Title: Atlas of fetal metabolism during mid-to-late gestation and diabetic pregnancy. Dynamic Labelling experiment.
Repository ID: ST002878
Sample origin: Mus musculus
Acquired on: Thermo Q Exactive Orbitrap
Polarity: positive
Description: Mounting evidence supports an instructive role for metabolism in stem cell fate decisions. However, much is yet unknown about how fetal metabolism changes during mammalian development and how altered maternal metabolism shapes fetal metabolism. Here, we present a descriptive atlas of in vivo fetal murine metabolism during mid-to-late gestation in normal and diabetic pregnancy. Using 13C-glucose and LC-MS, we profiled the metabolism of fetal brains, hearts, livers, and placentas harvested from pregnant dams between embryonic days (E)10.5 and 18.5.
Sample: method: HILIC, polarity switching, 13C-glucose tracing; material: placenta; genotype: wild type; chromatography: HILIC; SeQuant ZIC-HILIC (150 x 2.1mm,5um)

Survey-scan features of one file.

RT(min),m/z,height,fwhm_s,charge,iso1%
7.48,372.1406,1.2e4,19,-,-
7.48,256.0164,1.2e4,13,-,-
7.48,164.9537,9.7e3,19,-,-
7.48,202.9095,9.0e3,22,-,-
7.48,334.9895,8.0e3,22,-,-
7.48,338.0729,6.2e3,22,-,-
7.54,198.9224,7.9e4,25,-,-
7.54,184.0841,6.3e4,22,-,-
7.54,113.0000,5.0e4,16,-,-
7.54,244.0104,4.7e4,29,-,-
7.54,184.0593,3.4e4,19,-,-
7.54,315.9505,3.1e4,22,-,-
7.54,106.0865,3.0e4,25,-,-
7.54,384.1137,3.0e4,13,-,-
7.54,184.0898,2.4e4,19,-,-
7.54,245.9779,2.2e4,25,-,-
7.54,261.9825,2.0e4,22,-,-
7.54,397.8960,1.3e4,22,-,-
7.54,288.0060,1.3e4,25,-,-
7.54,200.9204,1.3e4,19,-,-
7.54,381.9218,1.1e4,19,-,-
7.54,260.8570,9.2e3,25,-,-
7.54,113.1185,8.5e3,35,-,-
7.54,391.1615,6.5e3,26,-,-
7.54,174.0875,6.4e3,25,-,-
7.59,262.0499,7.5e4,29,-,-
7.59,76.0398,6.3e4,13,-,-
7.59,433.1157,4.4e4,22,1,21
7.59,367.1382,4.1e4,22,-,-
7.59,461.1372,3.8e4,62,-,-
7.59,395.1601,3.1e4,25,-,-
7.59,178.1224,2.6e4,163,-,-
7.59,112.8958,2.4e4,32,-,-
7.59,299.9767,2.2e4,25,-,-
7.59,340.0182,1.7e4,16,-,-
7.59,100.0218,1.6e4,29,-,-
7.59,184.9374,1.1e4,22,-,-
7.59,186.2214,1.0e4,164,-,-
7.59,405.0938,1.0e4,13,-,-
7.59,425.1070,8.7e3,13,-,-
7.59,156.1382,4.7e3,26,-,-
7.64,374.0947,3.2e4,22,-,-
7.64,146.9816,1.7e4,16,-,-
7.64,482.1961,1.2e4,19,-,-
7.64,184.0433,9.9e3,22,-,-
7.64,80.0500,7.9e3,22,-,-
7.64,114.8928,7.7e3,22,-,-
7.64,131.0814,6.7e3,13,-,-
7.64,226.1795,5.4e3,13,-,-
7.70,118.0604,7.2e4,19,-,-
7.70,101.0600,5.7e4,19,-,-
7.70,238.0914,2.4e4,23,-,-
7.70,120.1019,2.0e4,157,-,-
7.70,248.9319,1.9e4,13,-,-
7.70,276.0473,1.8e4,19,-,-
7.70,164.0914,1.4e4,16,-,-
7.70,314.0737,1.2e4,16,-,-
7.70,161.1282,1.2e4,16,-,-
7.70,283.2818,7.8e3,128,-,-
7.75,173.0207,8.2e4,23,1,9
7.75,113.0710,5.7e4,19,-,-
7.75,335.0628,2.3e4,22,-,-
7.75,140.0105,2.1e4,23,-,-
7.75,115.0867,1.8e4,19,-,-
7.75,195.0023,1.7e4,13,-,-
7.75,361.1818,1.4e4,13,-,-
7.75,232.9581,1.1e4,13,-,-
7.75,198.0841,1.1e4,16,-,-
7.75,89.0794,4.8e3,27,-,-
7.81,205.9993,5.5e4,13,-,-
7.81,175.1075,5.0e4,16,-,-
7.81,560.0771,4.8e4,20,1,21
7.81,112.1083,2.1e4,56,-,-
7.81,135.0221,1.9e4,13,-,-
7.81,190.0253,1.8e4,13,-,-
7.81,114.0550,1.8e4,23,-,-
7.81,116.1435,1.7e4,16,-,-
7.81,170.0391,1.5e4,13,-,-
7.81,146.9253,1.4e4,49,-,-
7.81,243.9551,1.2e4,13,-,-
7.81,255.0638,1.1e4,17,-,-
7.81,145.0605,1.1e4,13,-,-
7.81,284.8366,7.2e3,26,-,-
7.86,527.0688,6.0e4,17,-,-
7.86,203.1133,5.9e4,13,-,-
7.86,511.0951,3.8e4,17,-,-
7.86,264.0388,2.9e4,17,-,-
7.86,191.0658,2.2e4,20,-,-
7.86,245.0604,2.1e4,17,-,-
7.86,378.0700,1.9e4,17,-,-
7.86,565.0247,1.6e4,13,-,-
7.86,360.0593,1.4e4,17,-,-
7.86,308.0630,1.2e4,17,-,-
7.86,363.1353,1.2e4,13,-,-
7.86,546.2009,1.1e4,50,-,-
7.86,260.0523,9.4e3,17,-,-
7.86,187.1073,6.1e3,196,-,-
7.91,119.0582,7.9e4,14,-,-
7.91,76.0398,6.8e4,17,-,-
7.91,97.0287,6.7e4,27,-,-
7.91,362.9978,3.4e4,17,-,-
7.91,278.1240,3.1e4,23,-,-
7.91,100.0508,2.7e4,14,-,-
7.91,189.0978,2.5e4,17,-,-
7.91,347.0239,2.2e4,20,-,-
7.91,282.1173,2.1e4,16,-,-
7.91,213.0153,2.0e4,30,-,-
7.91,218.1495,1.5e4,20,-,-
7.91,73.0402,1.4e4,14,-,-
7.91,322.8312,1.3e4,20,-,-
7.91,72.0562,1.1e4,14,-,-
7.91,320.0732,9.9e3,13,-,-
7.91,384.9795,9.7e3,13,-,-
7.91,431.0712,8.6e3,14,-,-
7.91,404.7763,7.6e3,14,-,-
7.91,140.1067,5.3e3,77,-,-
7.97,249.9984,6.8e4,20,-,-
7.97,216.0139,5.6e4,17,-,-
7.97,118.0654,5.1e4,17,-,-
7.97,231.9877,5.0e4,17,-,-
7.97,457.1671,4.8e4,17,1,20
7.97,118.0566,4.0e4,14,-,-
7.97,253.9697,2.6e4,14,-,-
7.97,234.0245,2.2e4,17,-,-
7.97,246.1556,2.1e4,17,-,-
7.97,136.0480,2.1e4,14,-,-
7.97,156.0167,2.1e4,14,-,-
7.97,284.0521,1.9e4,20,-,-
7.97,269.9433,1.5e4,10,-,-
7.97,374.1197,9.9e3,17,-,-
7.97,241.0482,8.3e3,17,-,-
7.97,184.9195,6.6e3,27,-,-
7.97,81.0703,5.4e3,30,-,-
8.03,229.0874,3.3e4,13,-,-
8.03,112.1154,3.0e4,116,-,-
8.03,668.0243,2.7e4,17,-,-
8.03,112.1161,2.3e4,128,-,-
8.03,266.8647,1.7e4,27,-,-
8.03,194.0321,1.4e4,20,-,-
8.03,422.0347,1.1e4,14,-,-
8.03,246.0792,9.9e3,17,-,-
8.03,306.0476,8.6e3,14,-,-
8.03,96.0447,5.9e3,20,-,-
8.09,630.0688,8.6e4,21,1,22
8.09,144.0653,4.7e4,21,-,-
8.09,405.0080,4.6e4,17,-,-
8.09,168.0652,3.4e4,24,-,-
8.09,152.0218,2.9e4,17,-,-
8.09,239.0310,2.5e4,17,-,-
8.09,614.1072,2.3e4,17,-,-
8.09,637.1341,1.9e4,13,-,-
8.09,123.0440,1.8e4,17,-,-
8.09,210.1067,1.7e4,17,-,-
8.09,126.0549,1.4e4,24,-,-
8.09,652.0492,1.3e4,17,-,-
8.09,254.0441,1.3e4,30,-,-
8.09,653.1080,1.2e4,17,-,-
8.09,274.0912,1.0e4,13,-,-
8.09,362.0137,9.7e3,40,-,-
8.09,625.1137,7.8e3,14,-,-
8.09,127.0388,7.4e3,24,-,-
8.09,183.1012,6.8e3,30,-,-
8.09,105.0700,4.8e3,33,-,-
8.15,360.1488,8.1e4,27,1,14
8.15,217.9376,7.0e4,17,-,-
8.15,164.0736,6.2e4,13,-,-
8.15,160.9667,4.9e4,62,-,-
8.15,223.9454,4.6e4,20,-,-
8.15,584.1568,4.4e4,27,1,21
8.15,325.1119,4.3e4,27,1,15
8.15,239.9194,4.0e4,17,-,-
8.15,172.0713,3.4e4,17,-,-
8.15,140.9112,2.2e4,23,-,-
8.15,156.8852,1.8e4,21,-,-
8.15,279.9118,1.5e4,13,-,-
8.15,255.2423,1.4e4,24,-,-
8.15,235.0916,1.2e4,17,-,-
8.15,163.0600,1.1e4,24,-,-
8.15,207.0965,9.0e3,13,-,-
8.15,257.0414,8.9e3,14,-,-
8.15,280.2628,7.8e3,154,-,-
8.15,342.1383,7.0e3,21,-,-
8.15,85.0288,6.5e3,24,-,-
8.15,205.1264,4.8e3,27,-,-
8.15,169.1220,4.7e3,40,-,-
8.20,130.1589,5.7e4,27,-,-
8.20,144.9819,4.5e4,282,-,-
8.20,365.1042,4.1e4,20,-,-
8.20,749.1055,4.0e4,17,-,-
8.20,207.9717,2.8e4,20,-,-
8.20,182.0573,2.2e4,13,-,-
8.20,276.1657,1.7e4,21,-,-
8.20,277.0942,1.6e4,69,-,-
8.20,231.0260,1.5e4,20,-,-
8.20,221.0764,1.3e4,17,-,-
8.20,245.0416,1.2e4,17,-,-
8.20,262.1024,1.1e4,27,-,-
8.20,487.9728,1.0e4,16,-,-
8.20,445.1635,8.6e3,24,-,-
8.20,96.0892,7.5e3,208,-,-
